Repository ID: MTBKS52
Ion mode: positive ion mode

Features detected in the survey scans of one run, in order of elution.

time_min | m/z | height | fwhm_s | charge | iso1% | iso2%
11.76 | 619.278 | 7.3e1 | 3 | 1 | 33 | -
11.76 | 1102.308 | 2.6e1 | 6 | - | - | -
11.77 | 1115.313 | 2.0e1 | 3 | - | - | -
11.77 | 1470.414 | 1.9e1 | 5 | - | - | -
11.78 | 1115.054 | 2.8e1 | 8 | - | - | -
11.78 | 143.964 | 2.3e1 | 3 | - | - | -
11.79 | 1102.804 | 6.7e1 | 8 | 2 | 80 | -
11.79 | 1104.573 | 3.1e1 | 6 | - | - | -
11.79 | 1108.285 | 1.9e1 | 3 | - | - | -
11.80 | 1114.795 | 3.6e1 | 4 | - | - | -
11.80 | 1470.092 | 2.9e1 | 5 | - | - | -
11.80 | 1470.745 | 2.4e1 | 6 | - | - | -
11.80 | 1117.528 | 2.3e1 | 3 | 2 | 70 | -
11.80 | 1115.286 | 2.2e1 | 4 | 1 | 93 | 73
11.80 | 1471.434 | 2.0e1 | 6 | 1 | 40 | -
11.80 | 1102.558 | 4.5e1 | 7 | 2 | 159 | -
11.81 | 139.991 | 3.6e1 | 5 | - | - | -
11.81 | 1114.546 | 2.8e1 | 6 | 1 | 54 | -
11.82 | 158.963 | 6.0e1 | 36 | - | - | -
11.83 | 455.305 | 2.1e1 | 6 | - | - | -
11.84 | 454.292 | 5.2e1 | 6 | - | - | -
11.84 | 545.384 | 3.0e1 | 8 | - | - | -
11.86 | 141.986 | 2.1e1 | 5 | - | - | -
11.86 | 434.235 | 1.9e1 | 4 | - | - | -
11.87 | 139.987 | 4.0e1 | 7 | - | - | -
11.87 | 141.962 | 4.0e1 | 3 | - | - | -
11.89 | 140.998 | 2.1e1 | 12 | - | - | -
11.90 | 112.516 | 2.0e1 | 8 | - | - | -
11.93 | 261.221 | 4.2e1 | 4 | - | - | -
11.94 | 111.519 | 3.5e1 | 16 | - | - | -
11.95 | 471.248 | 3.0e1 | 8 | - | - | -
11.95 | 434.241 | 2.9e1 | 9 | - | - | -
11.96 | 507.269 | 2.9e1 | 8 | 1 | 45 | -
11.96 | 487.152 | 2.0e1 | 8 | - | - | -
11.97 | 415.225 | 5.3e1 | 12 | - | - | -
11.97 | 141.961 | 3.5e1 | 4 | - | - | -
11.97 | 489.255 | 7.3e1 | 6 | - | - | -
11.97 | 182.969 | 2.5e1 | 12 | - | - | -
11.98 | 455.217 | 7.3e1 | 9 | - | - | -
11.98 | 489.264 | 6.4e1 | 4 | - | - | -
11.98 | 489.156 | 2.9e1 | 8 | - | - | -
11.99 | 139.991 | 4.5e1 | 23 | - | - | -
11.99 | 529.254 | 2.7e1 | 4 | - | - | -
11.99 | 909.483 | 2.1e1 | 6 | - | - | -
12.00 | 484.380 | 1.9e1 | 4 | - | - | -
12.01 | 158.963 | 4.6e1 | 10 | - | - | -
12.01 | 445.312 | 4.5e1 | 10 | - | - | -
12.01 | 545.389 | 3.5e1 | 5 | - | - | -
12.02 | 110.018 | 2.9e1 | 64 | - | - | -
12.02 | 269.186 | 2.1e1 | 3 | - | - | -
12.03 | 331.289 | 1.9e1 | 6 | - | - | -
12.04 | 357.272 | 5.4e1 | 5 | - | - | -
12.06 | 440.361 | 2.0e1 | 6 | - | - | -
12.07 | 677.380 | 3.8e1 | 4 | - | - | -
12.07 | 380.337 | 3.3e1 | 7 | - | - | -
12.08 | 401.287 | 6.0e1 | 7 | - | - | -
12.08 | 703.393 | 3.5e1 | 8 | 1 | 31 | -
12.08 | 113.015 | 1.9e1 | 29 | - | - | -
12.09 | 379.308 | 2.3e1 | 5 | - | - | -
12.10 | 128.952 | 2.3e1 | 27 | - | - | -
12.12 | 476.278 | 3.3e1 | 9 | - | - | -
12.13 | 143.962 | 3.0e1 | 30 | - | - | -
12.13 | 436.284 | 6.1e1 | 10 | 1 | 33 | -
12.13 | 112.517 | 2.1e1 | 13 | - | - | -
12.15 | 141.961 | 3.4e1 | 8 | - | - | -
12.15 | 499.349 | 2.4e1 | 3 | - | - | -
12.18 | 113.963 | 3.7e1 | 19 | - | - | -
12.19 | 165.988 | 2.2e1 | 5 | - | - | -
12.19 | 579.290 | 5.3e1 | 8 | - | - | -
12.19 | 262.148 | 2.9e1 | 7 | - | - | -
12.20 | 598.266 | 3.3e1 | 3 | - | - | -
12.20 | 297.141 | 3.0e1 | 5 | 2 | 33 | -
12.22 | 480.306 | 8.5e1 | 9 | - | - | -
12.22 | 579.294 | 5.3e1 | 6 | - | - | -
12.23 | 596.261 | 2.1e1 | 6 | - | - | -
12.24 | 296.139 | 2.6e1 | 5 | - | - | -
12.24 | 513.305 | 2.1e1 | 8 | 1 | 34 | -
12.25 | 158.964 | 4.6e1 | 8 | - | - | -
12.25 | 481.306 | 2.3e1 | 6 | - | - | -
12.25 | 619.269 | 2.0e1 | 4 | - | - | -
12.25 | 295.225 | 1.9e1 | 2 | - | - | -
12.27 | 597.302 | 3.3e1 | 6 | - | - | -
12.27 | 539.315 | 2.6e1 | 3 | - | - | -
12.27 | 544.336 | 2.5e1 | 10 | - | - | -
12.29 | 415.223 | 3.0e1 | 9 | - | - | -
12.30 | 184.987 | 3.0e1 | 40 | - | - | -
12.30 | 115.965 | 2.8e1 | 48 | - | - | -
12.31 | 112.518 | 2.7e1 | 9 | - | - | -
12.31 | 113.015 | 2.4e1 | 16 | - | - | -
12.34 | 433.240 | 3.4e1 | 6 | - | - | -
12.37 | 141.963 | 4.6e1 | 4 | - | - | -
12.37 | 184.989 | 4.4e1 | 4 | - | - | -
12.43 | 336.266 | 2.0e1 | 3 | - | - | -
12.44 | 143.961 | 3.5e1 | 13 | - | - | -
12.45 | 115.967 | 2.8e1 | 10 | - | - | -
12.46 | 140.996 | 2.6e1 | 16 | - | - | -
12.46 | 433.239 | 2.2e1 | 3 | - | - | -
12.49 | 539.325 | 3.1e1 | 9 | - | - | -
12.49 | 336.256 | 2.0e1 | 6 | - | - | -
12.51 | 141.970 | 4.4e1 | 4 | - | - | -
12.52 | 113.964 | 3.4e1 | 27 | - | - | -
12.57 | 241.883 | 1.9e1 | 5 | - | - | -
12.60 | 301.137 | 3.2e1 | 8 | - | - | -
12.60 | 335.265 | 2.4e1 | 5 | - | - | -
12.62 | 301.143 | 3.4e1 | 6 | - | - | -
12.62 | 143.963 | 3.1e1 | 5 | - | - | -
12.62 | 433.239 | 1.9e1 | 3 | - | - | -
12.64 | 149.025 | 4.2e1 | 8 | - | - | -
12.65 | 143.959 | 4.3e1 | 11 | - | - | -
12.67 | 158.962 | 3.5e1 | 10 | - | - | -
12.68 | 243.887 | 2.1e1 | 5 | - | - | -
12.69 | 141.959 | 3.8e1 | 10 | - | - | -
12.73 | 580.320 | 3.4e1 | 8 | - | - | -
12.75 | 423.306 | 2.6e1 | 6 | 1 | 41 | -
12.76 | 622.372 | 4.5e1 | 6 | - | - | -
12.77 | 588.369 | 7.0e1 | 9 | 1 | 42 | -
12.77 | 223.994 | 1.9e1 | 7 | - | - | -
12.78 | 622.379 | 5.0e1 | 4 | - | - | -
12.79 | 186.970 | 3.3e1 | 10 | - | - | -
12.79 | 429.317 | 2.1e1 | 4 | - | - | -
12.80 | 113.015 | 2.3e1 | 10 | - | - | -
12.80 | 366.377 | 2.1e1 | 6 | - | - | -
12.82 | 112.519 | 2.0e1 | 5 | - | - | -
12.83 | 111.520 | 4.4e1 | 53 | - | - | -
12.87 | 145.955 | 2.2e1 | 7 | - | - | -
12.89 | 140.999 | 2.3e1 | 5 | - | - | -
12.90 | 111.522 | 3.9e1 | 7 | - | - | -
12.90 | 141.989 | 2.2e1 | 6 | - | - | -
12.91 | 509.284 | 6.3e1 | 9 | - | - | -
12.92 | 366.369 | 3.2e1 | 3 | - | - | -
12.92 | 113.966 | 3.0e1 | 6 | - | - | -
12.92 | 241.884 | 2.1e1 | 4 | - | - | -
12.94 | 186.980 | 3.2e1 | 9 | - | - | -
12.95 | 532.272 | 3.3e1 | 11 | - | - | -
12.96 | 115.966 | 3.2e1 | 56 | - | - | -
12.96 | 473.153 | 1.9e1 | 6 | - | - | -
13.00 | 113.017 | 2.0e1 | 5 | - | - | -
13.01 | 509.289 | 8.3e1 | 13 | - | - | -
13.01 | 366.374 | 3.3e1 | 7 | - | - | -
13.01 | 497.314 | 3.3e1 | 10 | 1 | 37 | -
13.01 | 855.493 | 2.2e1 | 3 | - | - | -
13.01 | 720.353 | 2.1e1 | 2 | - | - | -
13.01 | 565.208 | 3.0e1 | 7 | - | - | -
13.01 | 334.311 | 2.9e1 | 7 | - | - | -
13.01 | 622.368 | 2.3e1 | 3 | - | - | -
13.02 | 509.280 | 7.6e1 | 5 | - | - | -
13.02 | 335.257 | 7.4e1 | 6 | - | - | -
13.02 | 926.424 | 3.9e1 | 14 | - | - | -
13.02 | 713.470 | 3.6e1 | 6 | - | - | -
13.02 | 812.472 | 3.5e1 | 6 | - | - | -
13.03 | 338.278 | 7.0e1 | 11 | - | - | -
13.03 | 491.270 | 5.1e1 | 9 | - | - | -
13.03 | 464.216 | 3.5e1 | 13 | - | - | -
13.03 | 719.352 | 3.4e1 | 6 | - | - | -
13.03 | 689.418 | 2.6e1 | 6 | - | - | -
13.03 | 719.866 | 2.5e1 | 3 | 1 | 65 | -
13.04 | 271.086 | 5.5e1 | 7 | - | - | -
13.04 | 928.437 | 2.2e1 | 6 | - | - | -
13.05 | 693.452 | 8.4e1 | 13 | 1 | 46 | -
13.05 | 473.261 | 3.8e1 | 6 | - | - | -
13.05 | 898.488 | 3.4e1 | 5 | - | - | -
13.05 | 588.358 | 3.0e1 | 8 | - | - | -
13.05 | 903.463 | 2.2e1 | 5 | - | - | -
13.05 | 813.472 | 2.2e1 | 4 | - | - | -
13.06 | 335.260 | 7.0e1 | 14 | 1 | 26 | -
13.06 | 901.478 | 6.2e1 | 4 | 1 | 74 | 41
13.06 | 464.720 | 3.1e1 | 5 | - | - | -
13.06 | 892.562 | 3.1e1 | 4 | - | - | -
13.06 | 929.430 | 3.1e1 | 7 | - | - | -
13.06 | 829.434 | 2.8e1 | 9 | - | - | -
13.06 | 532.256 | 2.3e1 | 4 | - | - | -
13.06 | 565.201 | 2.1e1 | 5 | - | - | -
13.06 | 929.445 | 3.3e1 | 6 | 1 | 45 | -
13.06 | 789.414 | 2.3e1 | 7 | - | - | -
13.07 | 465.716 | 7.5e1 | 12 | - | - | -
13.07 | 634.434 | 2.3e1 | 8 | - | - | -
13.08 | 466.215 | 8.2e1 | 7 | 2 | 52 | -
13.08 | 901.966 | 4.7e1 | 7 | - | - | -
13.08 | 975.439 | 3.0e1 | 7 | - | - | -
13.08 | 869.452 | 2.0e1 | 9 | - | - | -
13.09 | 113.962 | 2.2e1 | 9 | - | - | -
13.10 | 271.194 | 4.2e1 | 4 | - | - | -
13.10 | 713.478 | 2.6e1 | 4 | - | - | -
13.11 | 391.182 | 2.0e1 | 5 | - | - | -
13.11 | 263.234 | 1.9e1 | 2 | - | - | -
13.12 | 855.506 | 2.6e1 | 7 | - | - | -
13.13 | 141.960 | 3.2e1 | 10 | - | - | -
13.13 | 243.883 | 2.6e1 | 6 | - | - | -
13.13 | 337.145 | 2.1e1 | 4 | - | - | -
13.14 | 901.975 | 2.7e1 | 5 | - | - | -
13.15 | 184.987 | 5.8e1 | 77 | - | - | -
13.15 | 111.520 | 4.4e1 | 14 | - | - | -
13.15 | 335.153 | 4.4e1 | 8 | - | - | -
13.15 | 271.190 | 3.9e1 | 4 | - | - | -
13.15 | 141.986 | 2.9e1 | 10 | - | - | -
13.15 | 812.467 | 2.7e1 | 3 | - | - | -
13.16 | 279.199 | 3.0e1 | 3 | - | - | -
13.17 | 261.223 | 3.4e1 | 5 | - | - | -
13.17 | 682.347 | 3.0e1 | 6 | - | - | -
13.17 | 869.473 | 2.6e1 | 4 | - | - | -
